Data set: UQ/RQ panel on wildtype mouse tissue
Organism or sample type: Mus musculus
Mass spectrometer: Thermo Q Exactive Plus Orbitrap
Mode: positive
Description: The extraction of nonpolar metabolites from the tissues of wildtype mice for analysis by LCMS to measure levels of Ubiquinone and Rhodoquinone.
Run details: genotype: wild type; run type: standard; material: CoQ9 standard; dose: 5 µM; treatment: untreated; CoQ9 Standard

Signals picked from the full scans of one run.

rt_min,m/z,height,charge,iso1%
9.71,687.444,1.2e4,-,-
9.71,813.626,1.7e4,-,-
9.71,653.701,1.1e4,-,-
9.71,651.442,1.0e4,-,-
9.71,814.627,2.9e4,-,-
9.71,676.681,2.5e4,-,-
9.71,787.593,2.1e4,-,-
9.71,660.700,1.6e4,-,-
9.71,628.007,1.4e4,1,38
9.71,645.697,1.0e4,-,-
9.72,636.768,2.4e4,-,-
9.72,664.709,1.4e4,-,-
9.72,640.713,1.2e4,-,-
9.72,641.720,1.1e4,-,-
9.72,691.926,1.1e4,-,-
9.72,650.685,1.1e4,-,-
9.72,690.725,2.3e4,-,-
9.72,624.741,2.3e4,-,-
9.72,657.986,2.2e4,1,37
9.72,840.677,2.1e4,-,-
9.72,677.689,2.1e4,-,-
9.72,679.685,2.1e4,-,-
9.72,820.629,1.9e4,-,-
9.72,635.772,1.9e4,-,-
9.72,649.674,1.8e4,-,-
9.72,699.755,1.7e4,-,-
9.72,611.716,1.7e4,-,-
9.72,692.920,1.7e4,-,-
9.72,663.716,1.7e4,-,-
9.72,661.715,1.7e4,-,-
9.72,823.648,1.3e4,-,-
9.72,658.691,2.8e4,1,67
9.72,691.725,2.3e4,-,-
9.72,921.771,2.2e4,-,-
9.72,669.428,2.0e4,-,-
9.72,680.493,2.0e4,-,-
9.72,662.717,1.9e4,-,-
9.72,612.721,1.9e4,-,-
9.72,614.723,1.8e4,-,-
9.72,800.616,1.7e4,-,-
9.72,792.616,1.7e4,-,-
9.72,708.700,1.7e4,-,-
9.72,854.594,1.7e4,-,-
9.72,675.689,1.6e4,-,-
9.72,704.697,1.5e4,-,-
9.72,607.778,1.5e4,-,-
9.72,799.605,1.5e4,-,-
9.72,758.582,1.5e4,-,-
9.72,687.718,1.4e4,-,-
9.72,743.652,1.4e4,-,-
9.72,709.707,1.4e4,-,-
9.72,834.595,1.2e4,-,-
9.72,663.341,1.2e4,-,-
9.72,643.750,1.2e4,-,-
9.72,666.675,1.1e4,-,-
9.72,696.668,1.1e4,-,-
9.72,626.772,2.8e4,-,-
9.72,621.750,2.8e4,-,-
9.72,689.731,2.5e4,-,-
9.72,657.688,2.3e4,-,-
9.72,630.788,2.0e4,-,-
9.72,613.724,2.0e4,-,-
9.72,604.783,1.8e4,-,-
9.72,661.709,1.6e4,-,-
9.72,608.774,1.6e4,-,-
9.72,865.706,1.5e4,-,-
9.72,655.781,1.4e4,1,54
9.72,846.609,1.4e4,-,-
9.72,741.680,1.2e4,-,-
9.72,656.989,1.2e4,-,-
9.72,674.701,1.1e4,-,-
9.72,665.807,1.1e4,-,-
9.72,755.698,1.1e4,-,-
9.73,760.594,2.5e4,1,61
9.73,629.788,1.9e4,-,-
9.73,699.772,1.7e4,-,-
9.73,810.596,1.7e4,-,-
9.73,802.635,1.6e4,-,-
9.73,869.711,1.6e4,-,-
9.73,729.421,1.6e4,-,-
9.73,706.690,1.5e4,-,-
9.73,842.679,1.5e4,-,-
9.73,672.765,1.4e4,-,-
9.73,710.693,1.4e4,-,-
9.73,831.619,1.1e4,-,-
9.73,688.727,2.4e4,-,-
9.73,605.781,2.0e4,-,-
9.73,602.781,1.8e4,-,-
9.73,707.688,1.8e4,-,-
9.73,756.696,1.6e4,-,-
9.73,757.713,1.4e4,-,-
9.73,647.686,1.4e4,-,-
9.73,687.732,1.4e4,-,-
9.73,616.798,1.3e4,-,-
9.73,620.755,1.2e4,-,-
9.73,614.272,1.1e4,-,-
9.73,601.089,1.1e4,1,62
9.73,814.639,2.7e4,-,-
9.73,603.780,1.9e4,-,-
9.73,617.796,1.8e4,-,-
